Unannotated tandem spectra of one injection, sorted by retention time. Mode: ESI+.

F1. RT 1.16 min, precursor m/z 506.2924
# Peak m/z,relative abundance
497.315,20
496.598,21
489.305,100
488.418,91
471.345,34
462.694,20
461.384,97
460.487,21
455.498,25
446.337,29
379.769,19
376.406,51
186.939,25
182.934,29
157.099,25
141.056,31
125.120,29
113.069,21

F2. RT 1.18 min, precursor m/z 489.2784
# Peak m/z,relative abundance
480.293,26
472.840,16
472.213,86
471.130,100
444.366,20
443.244,24
431.265,26
429.138,17
426.266,36
415.309,31
401.228,19
398.356,15
391.246,15
383.834,14
359.175,19
267.109,21
244.983,18
169.070,17

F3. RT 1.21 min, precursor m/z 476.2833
# Peak m/z,relative abundance
459.258,100
458.287,25
441.339,23
440.221,10
433.089,12
431.324,23
420.319,9
419.274,9
418.049,10
416.247,9
413.255,23
402.334,7
395.101,10
365.283,8
346.190,11
255.218,10
237.007,8
181.166,8

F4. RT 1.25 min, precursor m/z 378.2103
# Peak m/z,relative abundance
361.177,98
360.302,66
333.141,52
315.337,39
275.267,28
265.148,22
248.192,22
231.156,27
157.015,21
142.162,24
137.141,23
131.103,24
115.015,50
113.085,40
111.082,26
101.094,22
98.945,100
97.046,57

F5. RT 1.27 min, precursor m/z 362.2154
# Peak m/z,relative abundance
344.974,100
327.225,10
317.336,33
303.267,8
299.099,35
285.278,11
281.146,6
263.179,8
246.074,6
231.988,12
157.103,14
137.074,6
122.998,13
115.058,14
113.118,15
101.011,22
99.112,29
97.105,13

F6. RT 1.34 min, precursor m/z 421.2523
# Peak m/z,relative abundance
404.296,20
403.181,54
394.802,7
386.338,6
385.193,10
379.841,6
376.895,15
376.211,100
362.448,6
349.033,15
346.302,6
323.151,6
293.298,5
291.309,7
251.200,6
205.213,6
195.180,6
97.116,9

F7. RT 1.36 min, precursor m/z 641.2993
# Peak m/z,relative abundance
632.596,8
624.263,100
623.128,43
597.354,9
595.425,8
583.447,8
581.479,9
578.358,6
556.258,6
553.331,6
523.273,9
521.307,10
493.392,8
488.398,7
345.230,7
340.053,22
267.292,51
249.314,10

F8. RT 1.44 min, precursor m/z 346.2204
# Peak m/z,relative abundance
329.279,100
328.102,38
315.222,5
311.307,20
301.285,29
287.043,9
283.302,32
280.153,5
275.120,6
272.166,6
269.299,9
264.850,8
246.953,5
197.045,5
181.198,5
173.204,5
169.207,5
141.162,7

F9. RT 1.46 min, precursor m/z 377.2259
# Peak m/z,relative abundance
377.226,100
360.238,33
359.125,50
354.927,7
342.164,5
341.229,8
336.909,6
332.193,16
331.412,6
320.231,8
289.121,5
247.249,7
218.857,5
201.097,7
171.184,10
169.199,6
99.108,6
97.103,6

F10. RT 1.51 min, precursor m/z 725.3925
# Peak m/z,relative abundance
708.912,26
708.192,100
707.046,10
677.197,9
669.422,7
667.173,10
666.294,9
657.175,10
639.577,16
638.226,6
607.206,7
585.120,6
581.341,9
544.517,7
520.823,7
351.394,88
339.912,26
333.392,10

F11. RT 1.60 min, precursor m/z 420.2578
# Peak m/z,relative abundance
403.181,100
402.140,55
385.317,59
384.317,13
376.733,12
375.279,34
357.165,47
346.073,16
339.003,13
322.926,12
290.233,13
171.120,19
169.145,16
157.147,16
127.105,16
123.150,17
113.093,12
95.037,12

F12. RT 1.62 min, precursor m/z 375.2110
# Peak m/z,relative abundance
358.245,100
357.312,68
345.243,12
340.141,12
339.141,14
332.050,12
331.131,11
330.272,31
329.375,37
312.865,15
302.124,16
297.231,14
270.181,29
269.231,14
170.203,14
139.165,13
123.126,24
97.022,12

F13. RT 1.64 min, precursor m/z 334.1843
# Peak m/z,relative abundance
317.216,71
299.350,45
298.201,59
289.227,100
276.153,51
260.306,40
205.182,36
179.135,19
171.146,54
157.072,36
153.104,21
141.105,32
126.113,19
123.145,46
115.028,21
113.103,66
101.008,33
99.131,24

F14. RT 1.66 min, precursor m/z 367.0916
# Peak m/z,relative abundance
349.285,45
340.066,39
331.248,11
322.248,3
321.289,6
309.934,4
309.028,100
307.159,14
293.183,4
279.227,5
267.035,7
265.198,6
237.172,11
213.218,4
209.251,4
193.144,10
137.176,4
135.154,5

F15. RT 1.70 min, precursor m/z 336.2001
# Peak m/z,relative abundance
336.202,100
319.317,64
318.275,89
300.207,33
290.213,14
273.167,36
248.277,24
244.121,13
206.225,20
204.870,15
197.172,16
185.042,16
173.038,17
155.069,23
141.161,17
115.118,35
113.108,30
109.101,15

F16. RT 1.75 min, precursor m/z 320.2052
# Peak m/z,relative abundance
302.963,100
285.012,22
278.918,9
275.124,13
257.259,13
243.031,7
235.203,9
193.041,6
185.098,5
179.207,8
163.007,5
159.072,6
157.044,5
141.024,7
127.160,8
123.159,5
113.153,8
97.097,10

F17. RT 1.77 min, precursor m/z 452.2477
# Peak m/z,relative abundance
436.295,12
435.225,48
434.421,100
419.098,12
417.308,13
407.301,28
392.868,36
378.813,15
368.028,12
325.105,14
281.152,19
251.142,15
183.188,18
181.043,16
157.124,38
143.138,12
123.161,15
113.127,13

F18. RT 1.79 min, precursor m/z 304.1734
# Peak m/z,relative abundance
287.163,100
286.317,19
269.199,16
262.016,7
259.097,7
244.192,5
241.178,24
222.907,6
215.213,10
189.139,7
153.049,8
147.120,9
141.839,6
140.892,12
125.088,7
123.081,6
111.143,14
97.136,30

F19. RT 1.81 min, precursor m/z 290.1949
# Peak m/z,relative abundance
273.140,100
272.285,11
255.291,9
249.086,2
245.224,6
232.083,3
227.165,21
215.108,4
213.140,3
185.054,3
169.136,6
116.988,2
113.151,3

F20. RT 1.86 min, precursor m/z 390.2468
# Peak m/z,relative abundance
374.411,13
373.223,100
372.373,84
355.207,28
345.315,77
331.175,14
327.881,14
327.180,77
316.283,12
309.293,14
306.233,19
293.948,12
285.210,15
260.282,67
169.145,18
157.154,14
153.125,13
115.030,16

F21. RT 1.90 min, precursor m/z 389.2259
# Peak m/z,relative abundance
372.322,76
371.221,100
347.018,15
344.307,35
342.132,13
329.125,19
327.206,30
326.374,34
325.282,14
307.189,11
293.101,16
290.944,11
279.204,15
273.079,12
263.262,16
259.187,20
257.183,13
233.210,15

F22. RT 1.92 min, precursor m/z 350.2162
# Peak m/z,relative abundance
350.219,96
342.104,22
333.169,39
332.273,100
315.151,19
305.270,20
304.281,26
297.288,18
295.020,26
293.340,21
292.289,35
291.093,25
287.343,38
270.202,28
261.987,20
249.019,20
164.015,19
162.127,29

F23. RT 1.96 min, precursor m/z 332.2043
# Peak m/z,relative abundance
314.992,100
297.203,27
287.190,42
273.020,5
270.253,3
269.280,20
255.171,10
253.116,5
247.060,6
239.006,4
227.141,6
213.217,4
202.857,5
185.166,8
183.213,5
169.093,4
157.063,5
127.073,4

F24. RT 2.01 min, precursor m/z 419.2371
# Peak m/z,relative abundance
419.243,16
402.268,48
401.198,100
396.903,8
374.226,13
373.299,10
363.336,16
358.881,9
356.239,27
345.261,10
338.262,8
334.920,14
321.133,18
319.113,10
293.314,13
275.215,23
235.219,9
194.236,10

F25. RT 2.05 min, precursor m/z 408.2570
# Peak m/z,relative abundance
399.264,8
391.243,50
390.359,100
373.057,22
367.011,11
364.074,10
363.089,24
349.324,15
348.184,9
328.850,13
278.276,9
255.180,8
244.175,8
239.174,8
157.127,11
115.122,20
113.089,13
99.124,25

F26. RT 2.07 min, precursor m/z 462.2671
# Peak m/z,relative abundance
445.183,100
444.100,18
427.268,19
417.288,19
402.303,6
399.306,29
381.074,12
332.260,7
314.812,10
297.116,7
290.210,6
245.233,6
243.177,6
214.967,7
171.059,6
141.140,7
115.082,11
113.031,7

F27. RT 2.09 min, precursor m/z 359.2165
# Peak m/z,relative abundance
357.024,9
342.362,21
341.404,100
326.974,10
314.982,12
314.317,30
303.318,13
296.298,14
285.245,14
271.203,14
261.119,8
231.105,12
211.131,12
206.931,13
198.103,19
153.059,14
143.162,9
97.003,10

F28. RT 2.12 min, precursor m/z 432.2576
# Peak m/z,relative abundance
415.198,100
414.279,16
397.217,12
387.252,29
375.209,5
372.390,5
369.193,36
357.200,5
351.295,6
323.054,10
302.217,5
297.149,5
214.118,5
212.960,5
181.033,5
157.124,6
127.068,7
123.076,9

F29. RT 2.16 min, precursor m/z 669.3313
# Peak m/z,relative abundance
652.434,100
651.686,51
634.280,7
625.049,8
615.710,8
589.147,9
583.036,12
549.300,11
539.529,14
523.141,10
481.194,8
479.429,10
340.738,12
340.103,56
295.861,7
295.235,61
277.286,23
274.943,11

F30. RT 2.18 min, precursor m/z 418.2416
# Peak m/z,relative abundance
401.267,100
400.205,19
390.769,7
383.186,26
373.250,39
367.257,9
362.078,9
355.250,32
341.182,11
337.269,13
330.338,10
245.281,9
199.242,14
187.115,11
169.056,8
157.156,13
141.090,8
123.140,12

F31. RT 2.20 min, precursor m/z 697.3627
# Peak m/z,relative abundance
680.374,74
679.696,38
668.791,6
662.156,6
623.627,6
599.313,7
593.360,6
567.564,6
553.985,6
533.878,6
512.521,12
493.228,6
477.124,10
395.299,9
339.957,18
323.323,100
305.266,11
295.079,8

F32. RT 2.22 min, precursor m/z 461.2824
# Peak m/z,relative abundance
444.271,45
443.407,100
426.263,43
417.142,25
416.356,25
415.288,28
395.906,28
380.283,28
356.362,44
321.349,36
307.235,31
297.153,24
289.244,61
269.142,27
261.131,25
191.159,24
141.176,51
99.133,50

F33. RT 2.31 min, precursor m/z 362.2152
# Peak m/z,relative abundance
345.249,100
344.208,43
342.919,7
330.215,10
317.287,31
307.201,6
302.308,15
299.141,20
271.208,9
232.169,26
211.181,6
174.990,6
157.135,27
141.174,7
125.089,8
123.163,15
113.143,14
99.132,19

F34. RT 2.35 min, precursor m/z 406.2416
# Peak m/z,relative abundance
389.270,100
388.287,68
371.220,23
361.254,54
345.180,13
343.239,37
329.346,17
304.337,10
276.244,62
218.987,11
213.215,10
183.123,10
169.129,12
157.021,16
141.041,9
109.130,17
99.068,14
97.081,27

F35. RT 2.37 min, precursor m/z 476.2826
# Peak m/z,relative abundance
460.181,74
459.231,100
442.360,21
434.087,17
432.502,14
419.157,21
417.251,30
415.395,18
412.956,11
403.014,25
347.306,26
343.219,11
289.149,13
273.334,14
213.897,11
154.151,13
114.015,13
113.117,11

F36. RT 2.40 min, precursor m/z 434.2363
# Peak m/z,relative abundance
434.239,12
417.214,100
416.243,38
399.283,26
389.246,49
383.153,15
376.422,10
374.418,23
371.344,28
289.250,11
276.346,10
213.068,14
169.155,10
157.120,10
127.108,10
123.118,17
113.102,10
97.118,22

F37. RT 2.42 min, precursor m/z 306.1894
# Peak m/z,relative abundance
289.150,100
288.220,58
271.241,23
262.041,14
261.161,26
243.197,39
233.047,9
218.096,9
211.915,7
207.256,6
185.105,8
169.054,6
141.066,8
125.139,7
124.079,7
101.136,11
97.040,6
58.927,10

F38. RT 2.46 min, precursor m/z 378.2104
# Peak m/z,relative abundance
361.191,93
360.235,100
343.296,31
334.405,19
333.222,73
315.183,68
248.133,26
191.209,22
185.228,21
157.158,37
141.114,35
123.145,33
115.026,32
113.079,32
111.081,38
101.102,37
99.077,30
97.134,47

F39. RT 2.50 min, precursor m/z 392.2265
# Peak m/z,relative abundance
392.232,21
375.259,64
374.276,100
357.200,31
347.186,64
329.279,42
295.074,13
280.263,55
279.301,21
262.162,14
227.124,21
181.151,16
167.080,22
150.054,40
149.037,59
131.091,16
123.141,17
113.118,61

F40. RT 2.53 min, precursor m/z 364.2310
# Peak m/z,relative abundance
355.869,25
347.193,100
346.197,73
329.148,26
319.173,36
304.261,21
302.251,15
301.223,31
285.299,19
277.186,30
261.079,34
251.246,40
209.061,17
169.201,26
115.157,46
113.113,16
99.115,18
95.129,16

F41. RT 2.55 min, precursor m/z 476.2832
# Peak m/z,relative abundance
459.322,100
441.477,10
440.867,15
433.022,15
431.183,43
420.382,16
415.988,6
413.323,38
399.191,8
395.421,9
379.123,5
346.291,28
330.339,5
232.248,10
221.152,9
191.036,5
169.080,6
113.112,6

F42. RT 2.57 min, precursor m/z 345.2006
# Peak m/z,relative abundance
329.992,4
329.213,100
309.710,5
302.951,11
301.264,30
300.365,10
295.200,18
283.199,32
262.106,4
242.169,4
238.980,3
183.176,9
181.161,7
173.137,7
135.147,6
123.076,8
111.043,4
101.105,6

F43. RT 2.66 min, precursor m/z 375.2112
# Peak m/z,relative abundance
361.200,17
359.068,21
358.209,49
357.251,100
340.218,10
333.255,19
331.229,33
330.365,32
315.233,19
312.333,23
293.267,18
276.991,23
273.137,11
254.926,12
181.188,10
141.144,9
110.901,11
98.068,8

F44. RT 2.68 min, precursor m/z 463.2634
# Peak m/z,relative abundance
458.654,56
456.082,82
455.226,39
453.187,84
448.217,11
447.315,84
446.443,100
428.848,28
419.329,31
418.357,9
417.226,8
406.310,22
401.284,32
383.280,12
366.149,8
362.280,8
334.326,16
113.023,10

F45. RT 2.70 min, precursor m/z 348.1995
# Peak m/z,relative abundance
340.222,100
331.163,55
330.178,67
313.234,8
304.219,7
303.223,20
295.344,7
288.201,10
285.188,25
284.271,7
271.154,11
249.968,8
227.202,7
219.261,7
215.131,16
185.152,7
160.068,14
159.042,9

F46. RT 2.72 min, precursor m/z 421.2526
# Peak m/z,relative abundance
413.335,11
404.251,51
403.254,100
389.317,7
386.269,5
385.299,8
377.289,8
376.356,26
375.276,7
363.236,8
361.308,5
360.114,7
349.165,4
337.265,5
322.193,4
320.249,14
319.113,8
275.157,4

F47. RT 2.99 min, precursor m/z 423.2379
# Peak m/z,relative abundance
415.373,8
414.716,43
406.402,18
405.316,100
387.329,10
378.390,6
367.263,8
365.339,4
363.304,3
359.407,3
323.278,5
321.353,3
311.204,4
293.262,3
198.978,4
157.162,3
123.166,4
113.130,4

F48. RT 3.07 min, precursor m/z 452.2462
# Peak m/z,relative abundance
443.755,23
435.309,100
434.291,36
433.514,7
418.243,5
417.239,4
416.325,4
407.340,16
406.422,4
396.129,5
392.241,4
322.276,5
156.982,5
113.033,13
111.048,5
101.089,4
99.045,12
97.056,6

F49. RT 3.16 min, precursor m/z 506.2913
# Peak m/z,relative abundance
497.763,42
489.129,100
488.168,31
471.157,39
461.318,16
455.265,15
443.185,15
439.296,10
431.089,13
376.223,30
276.295,9
169.061,12
157.035,25
123.071,19
115.062,12
113.022,12
111.038,12
99.072,9

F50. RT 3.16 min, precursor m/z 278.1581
# Peak m/z,relative abundance
261.141,48
260.193,100
250.191,8
246.201,7
243.072,71
232.141,9
218.223,20
215.035,22
204.195,40
187.172,8
169.186,8
143.150,15
139.041,6
125.101,27
115.123,37
101.131,9
99.123,11
97.134,10

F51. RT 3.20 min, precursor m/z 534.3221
# Peak m/z,relative abundance
525.994,6
525.309,9
517.318,100
516.466,28
499.309,43
489.342,7
483.291,7
471.406,7
404.265,36
361.194,6
290.159,7
169.123,6
157.014,10
139.030,6
123.044,12
115.039,5
113.036,6
111.047,5

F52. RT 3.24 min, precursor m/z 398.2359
# Peak m/z,relative abundance
390.276,12
381.229,48
380.195,100
366.270,5
363.214,61
362.188,11
353.331,43
352.692,9
338.276,9
335.215,18
329.115,18
324.251,4
323.109,4
295.203,16
228.127,5
160.095,8
99.102,5
97.070,8

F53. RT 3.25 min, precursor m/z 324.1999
# Peak m/z,relative abundance
316.332,8
307.186,24
306.259,100
296.237,13
292.317,7
289.136,27
288.241,9
283.219,3
282.195,5
280.209,3
279.233,24
278.234,14
277.330,4
266.189,5
264.235,5
240.130,3
123.107,6
109.074,3

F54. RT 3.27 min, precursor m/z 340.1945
# Peak m/z,relative abundance
323.238,17
322.190,100
308.319,11
304.225,11
295.194,19
266.275,85
265.254,26
248.295,54
247.275,25
164.133,10
149.124,17
136.110,16
135.088,23
121.092,16
111.117,10
97.104,20
95.111,23
81.116,16

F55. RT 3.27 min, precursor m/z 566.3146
# Peak m/z,relative abundance
557.961,3
557.176,5
549.326,100
548.369,76
547.448,9
534.425,3
531.371,9
530.444,4
521.346,10
520.495,3
503.369,9
453.424,3
436.267,7
247.980,3
157.038,3
123.089,5

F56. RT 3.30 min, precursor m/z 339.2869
# Peak m/z,relative abundance
339.283,100
321.249,26
303.279,4
265.238,46
247.216,24
177.194,4
165.117,4
163.148,6
151.095,5
149.197,10
135.085,11
125.068,4
121.069,12
109.075,9
97.118,6
95.075,11
83.073,5
81.108,7

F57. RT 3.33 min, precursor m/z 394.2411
# Peak m/z,relative abundance
377.242,63
376.328,100
359.197,6
358.312,10
349.271,11
343.174,6
331.271,13
318.222,36
308.225,7
209.162,10
157.049,6
141.114,8
125.085,6
123.127,13
113.094,5
101.087,5
99.061,12
97.073,9

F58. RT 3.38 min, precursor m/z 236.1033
# Peak m/z,relative abundance
219.048,100
218.093,48
208.224,12
194.120,2
178.225,4
160.072,13
159.048,93
138.139,18
97.118,8

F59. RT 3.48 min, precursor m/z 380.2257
# Peak m/z,relative abundance
363.177,12
362.236,22
362.153,11
335.214,100
316.817,15
314.158,13
296.159,97
268.174,45
260.119,16
104.089,13
95.085,17

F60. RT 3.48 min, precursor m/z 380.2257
# Peak m/z,relative abundance
363.162,31
362.270,100
352.403,5
345.177,12
344.191,5
335.221,37
334.187,12
304.267,3
296.129,23
278.203,6
276.156,3
268.278,12
263.998,4
192.109,4
165.146,5
123.133,11
99.136,6
97.114,9

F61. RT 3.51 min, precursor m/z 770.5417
# Peak m/z,relative abundance
754.488,4
753.547,100
752.567,33
741.100,4
735.323,32
725.535,4
724.694,4
717.587,6
703.564,4
684.710,4
665.466,4
629.652,6
597.564,5
575.627,4
395.318,8
394.396,7
378.337,4
376.317,4

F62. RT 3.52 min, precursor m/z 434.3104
# Peak m/z,relative abundance
426.155,22
417.379,100
416.289,29
412.933,5
399.308,15
391.065,5
389.177,24
377.341,8
376.312,12
338.060,6
335.012,10
325.075,6
323.142,11
320.956,9
304.217,5
225.226,10
169.201,7
111.126,5

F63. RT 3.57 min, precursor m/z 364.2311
# Peak m/z,relative abundance
347.299,24
346.235,100
336.375,3
329.232,6
328.337,11
319.197,9
318.268,5
308.246,14
306.337,3
304.344,4
301.278,8
292.207,8
290.197,3
280.218,5
251.237,4
169.114,4
113.144,7
99.089,5

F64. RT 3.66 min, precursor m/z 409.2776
# Peak m/z,relative abundance
409.281,11
392.299,100
391.424,71
390.472,6
374.361,7
373.336,7
363.363,7
361.321,4
351.302,5
349.353,4
333.385,8
309.232,13
293.239,28
292.279,13
210.246,5
209.234,5
174.182,9
123.149,5

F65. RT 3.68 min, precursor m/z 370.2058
# Peak m/z,relative abundance
362.248,3
353.215,100
352.250,20
338.216,3
335.275,3
325.275,4
314.255,4
286.138,4
265.166,19
221.126,6
177.126,16
133.099,8
106.115,2
105.108,3
89.084,6

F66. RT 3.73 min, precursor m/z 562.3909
# Peak m/z,relative abundance
553.753,3
545.292,15
544.343,4
527.312,3
392.211,5
376.900,3
376.270,79
187.134,100
171.175,77
154.139,3

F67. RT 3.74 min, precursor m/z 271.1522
# Peak m/z,relative abundance
254.205,27
253.167,100
243.173,14
239.153,21
235.167,25
229.116,7
225.174,26
213.220,7
211.161,28
197.178,21
183.213,15
171.180,20
169.120,13
156.116,8
139.170,11
137.169,10
123.159,11
113.051,27

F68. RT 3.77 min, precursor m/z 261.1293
# Peak m/z,relative abundance
244.185,13
243.179,100
233.231,20
229.209,9
225.134,6
219.117,11
215.155,30
205.195,18
203.157,18
201.192,13
197.240,6
189.197,5
185.160,6
173.150,6
161.180,6
149.123,10
135.173,6
121.086,6

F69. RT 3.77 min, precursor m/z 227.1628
# Peak m/z,relative abundance
227.161,100
209.173,22
209.153,34
209.117,26
191.179,25
191.106,23
181.158,19
180.137,26
169.085,35
167.106,29
153.090,29
151.147,27
139.075,21
123.116,24
123.080,29
121.101,21
109.101,30
95.085,18

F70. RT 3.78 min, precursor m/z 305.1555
# Peak m/z,relative abundance
288.228,17
287.180,100
275.199,10
273.210,15
271.198,7
269.275,15
261.275,8
259.243,19
249.196,14
247.231,22
245.190,20
233.207,18
231.238,7
219.269,7
191.159,10
183.208,13
149.112,14
123.108,13

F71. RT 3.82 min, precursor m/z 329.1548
# Peak m/z,relative abundance
311.262,8
297.171,3
269.173,18
255.159,100
252.993,15
251.088,11
246.962,15
239.150,8
237.236,4
211.265,4
197.117,60
195.164,17
183.097,26
181.071,16
139.118,9
138.107,4
137.021,25
123.099,13

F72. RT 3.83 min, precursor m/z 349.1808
# Peak m/z,relative abundance
331.239,43
317.141,6
313.292,6
305.223,6
303.263,8
291.183,100
289.148,38
277.203,7
275.169,9
273.053,5
267.161,16
261.245,11
249.247,20
235.164,12
233.239,6
221.115,7
193.135,5
179.216,6

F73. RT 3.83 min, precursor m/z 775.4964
# Peak m/z,relative abundance
400.246,57
399.243,100
398.240,57

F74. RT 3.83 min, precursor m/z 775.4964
# Peak m/z,relative abundance
400.228,57
399.332,100
398.440,65

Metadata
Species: Homo sapiens
Instrument: LTQ Orbitrap Velos
Preparation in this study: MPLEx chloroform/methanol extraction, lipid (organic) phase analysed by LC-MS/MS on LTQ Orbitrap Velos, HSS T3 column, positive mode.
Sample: time: 12 h; extract: MPLEx chloroform phase (lipids); method: lipidomics, positive mode, HSS T3 column, LTQ Orbitrap Velos; material: primary human microvascular endothelial cells; treatment: icMERS-CoV infection
Data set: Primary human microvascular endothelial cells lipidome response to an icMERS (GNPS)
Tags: omics, lipidomics, MERS-CoV
Accession: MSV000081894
